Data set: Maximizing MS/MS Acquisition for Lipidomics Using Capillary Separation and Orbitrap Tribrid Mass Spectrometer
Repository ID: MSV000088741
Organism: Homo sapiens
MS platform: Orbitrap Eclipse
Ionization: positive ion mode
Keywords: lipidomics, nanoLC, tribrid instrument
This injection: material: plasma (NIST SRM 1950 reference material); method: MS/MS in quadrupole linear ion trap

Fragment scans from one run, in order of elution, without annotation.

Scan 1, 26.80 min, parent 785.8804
> 25 %: 88.1190; 88.9290; 100.1330; 524.4150
5–25 %: 97.0980; 104.9230; 107.0870; 128.0200; 502.4230; 506.3730

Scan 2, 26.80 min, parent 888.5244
> 25 %: 86.0350; 286.9861; 502.3810; 506.3230
5–25 %: 241.9810; 242.9350; 285.9280; 503.3930; 507.3020; 843.5621

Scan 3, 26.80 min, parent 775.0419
> 25 %: 184.0180
5–25 %: 86.1051; 299.9390; 314.3581; 315.3311; 510.0131; 542.0710; 592.6100
≤ 5 %: 124.9571; 425.6971

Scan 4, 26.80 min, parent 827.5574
> 25 %: 184.0341
5–25 %: 124.9541; 162.9971; 164.8890; 185.0150; 186.0360; 768.4230
≤ 5 %: 86.1030; 502.8670; 603.6670

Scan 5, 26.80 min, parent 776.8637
> 25 %: 184.1131; 185.1111
5–25 %: 185.8810; 387.2090; 388.2830; 469.9020; 513.0060; 594.8461; 718.2900; 718.7590

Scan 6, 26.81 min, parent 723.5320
> 25 %: 147.0450; 184.1431; 495.3380; 551.2860; 552.4210; 577.4100; 599.5291; 607.5030; 608.4041; 664.5610

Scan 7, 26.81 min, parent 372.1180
> 25 %: 91.0990; 92.1080; 101.0620; 111.0370; 129.0101; 129.9660; 147.0740; 285.1041; 286.1500; 356.0560

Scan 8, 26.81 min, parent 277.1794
> 25 %: 59.9600; 115.0260; 157.9500; 159.1301; 165.9110; 201.8590; 218.1461; 222.0660; 232.2350; 236.1780

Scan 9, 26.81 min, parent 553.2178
> 25 %: 441.2500; 497.3120
5–25 %: 384.2010; 385.0770; 440.2250; 496.2740
≤ 5 %: 225.0220; 239.0571; 240.0030

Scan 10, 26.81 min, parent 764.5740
> 25 %: 103.1090; 162.8360; 184.0650
5–25 %: 85.0270; 185.1180; 186.0971; 552.2161; 608.3770; 624.5020; 664.5220

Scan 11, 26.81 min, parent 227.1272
> 25 %: 54.9781; 55.9971; 56.9700; 83.1200; 84.1100
5–25 %: 59.9700; 73.0070; 88.0680; 97.0870; 210.1381

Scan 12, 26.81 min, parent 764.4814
> 25 %: 184.0641; 185.0540; 186.0681
5–25 %: 85.0140; 86.0870; 187.0240; 495.2440; 551.3200; 607.4060; 623.5021
